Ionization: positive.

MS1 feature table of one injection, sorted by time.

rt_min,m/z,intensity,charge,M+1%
10.83,98.512,8.3e3,-,-
10.83,279.092,6.8e3,-,-
10.84,218.974,1.3e4,-,-
10.86,218.148,5.1e3,-,-
10.86,166.469,4.7e3,-,-
10.86,177.950,1.2e4,-,-
10.86,276.895,1.1e4,-,-
10.87,307.904,5.4e3,-,-
10.88,111.972,1.3e4,-,-
10.88,318.898,9.1e3,1,13
10.89,155.990,5.4e3,-,-
10.90,126.955,8.6e3,-,-
10.90,114.965,1.2e4,-,-
10.91,234.946,7.4e3,-,-
10.91,146.977,6.6e3,-,-
10.92,246.861,4.1e3,-,-
10.92,248.897,6.1e3,-,-
10.92,195.959,5.5e3,-,-
10.92,261.898,5.5e3,-,-
10.93,334.871,6.6e3,-,-
10.93,277.860,4.8e3,-,-
10.93,145.955,5.4e3,-,-
10.94,323.876,5.0e3,-,-
10.94,261.895,4.8e3,-,-
10.95,336.907,4.4e3,-,-
10.95,111.968,1.3e4,-,-
10.95,234.943,7.0e3,-,-
10.95,277.867,4.5e3,-,-
10.96,255.938,1.2e4,-,-
10.96,259.892,9.4e3,-,-
10.96,219.899,6.6e3,-,-
10.96,155.988,5.4e3,-,-
10.97,287.888,2.1e4,-,-
10.99,72.937,4.1e3,-,-
11.00,316.054,2.9e4,-,-
11.00,88.952,2.4e4,-,-
11.00,273.951,1.2e4,-,-
11.00,131.083,9.7e3,-,-
11.00,231.906,9.1e3,-,-
11.00,280.094,9.1e3,-,-
11.00,198.934,8.7e3,-,-
11.00,77.037,8.3e3,-,-
11.00,100.110,7.7e3,-,-
11.00,187.927,4.5e3,-,-
11.01,200.994,1.3e4,-,-
11.01,323.879,5.2e3,-,-
11.02,277.860,4.5e3,-,-
11.03,219.896,6.0e3,-,-
11.03,261.895,4.7e3,-,-
11.04,248.900,5.4e3,-,-
11.05,305.898,5.3e3,-,-
11.07,261.898,4.9e3,-,-
11.07,218.148,8.3e3,-,-
11.07,260.925,4.8e3,-,-
11.08,219.896,5.7e3,-,-
11.09,176.969,4.6e3,-,-
11.12,142.971,1.2e4,-,-
11.12,97.968,1.9e4,-,-
11.13,258.887,7.4e3,-,-
11.14,142.967,1.2e4,-,-
11.15,355.038,4.3e3,-,-
11.16,236.939,8.1e3,-,-
11.16,218.151,1.0e4,-,-
11.16,279.089,6.0e3,-,-
11.18,255.938,9.7e3,-,-
11.18,259.892,5.5e3,-,-
11.19,261.895,4.3e3,-,-
11.19,155.977,5.0e3,-,-
11.19,234.943,4.3e3,-,-
11.21,219.896,5.0e3,-,-
11.22,255.942,9.6e3,-,-
11.24,276.899,5.0e3,-,-
11.24,259.895,4.5e3,-,-
11.25,276.895,4.5e3,-,-
11.26,261.898,4.0e3,-,-
11.28,156.041,4.9e3,-,-
11.28,232.927,4.5e3,-,-
11.30,218.148,1.1e4,-,-
11.32,232.930,4.6e3,-,-
11.32,279.907,4.2e3,-,-
11.32,231.904,4.1e3,-,-
11.35,220.023,4.0e3,-,-
11.36,276.895,4.1e3,-,-
11.36,260.922,4.1e3,-,-
11.38,219.896,4.9e3,-,-
11.39,218.151,1.2e4,1,15
11.40,257.975,4.7e3,-,-
11.41,279.089,5.2e3,-,-
11.46,290.941,4.9e3,-,-
11.48,219.896,4.0e3,-,-
11.50,88.952,2.8e4,-,-
11.50,77.037,1.7e4,-,-
11.50,198.937,1.4e4,-,-
11.50,100.111,1.3e4,-,-
11.50,220.875,1.2e4,-,-
11.50,252.037,1.1e4,-,-
11.50,231.907,9.7e3,-,-
11.50,88.021,9.7e3,-,-
11.51,273.951,1.3e4,-,-
11.51,257.975,4.7e3,-,-
11.52,195.962,4.7e3,-,-
11.53,219.899,4.3e3,-,-
11.53,237.071,4.2e3,-,-
11.57,218.974,4.0e3,-,-
11.58,290.945,5.3e3,-,-
11.59,255.942,8.8e3,-,-
11.59,231.907,4.1e3,-,-
11.59,218.151,1.3e4,1,15
11.62,290.941,5.1e3,-,-
11.67,279.092,5.3e3,-,-
11.70,218.151,1.4e4,-,-
11.70,236.936,5.7e3,-,-
11.72,257.979,5.4e3,-,-
11.73,219.896,4.1e3,-,-
11.74,255.942,8.1e3,-,-
11.74,273.955,1.2e4,-,-
11.76,231.907,4.7e3,-,-
11.79,237.074,4.1e3,-,-
11.79,257.975,5.5e3,-,-
11.86,218.151,1.4e4,-,-
11.87,231.904,4.4e3,-,-
11.97,257.975,5.7e3,-,-
11.97,236.936,5.1e3,-,-
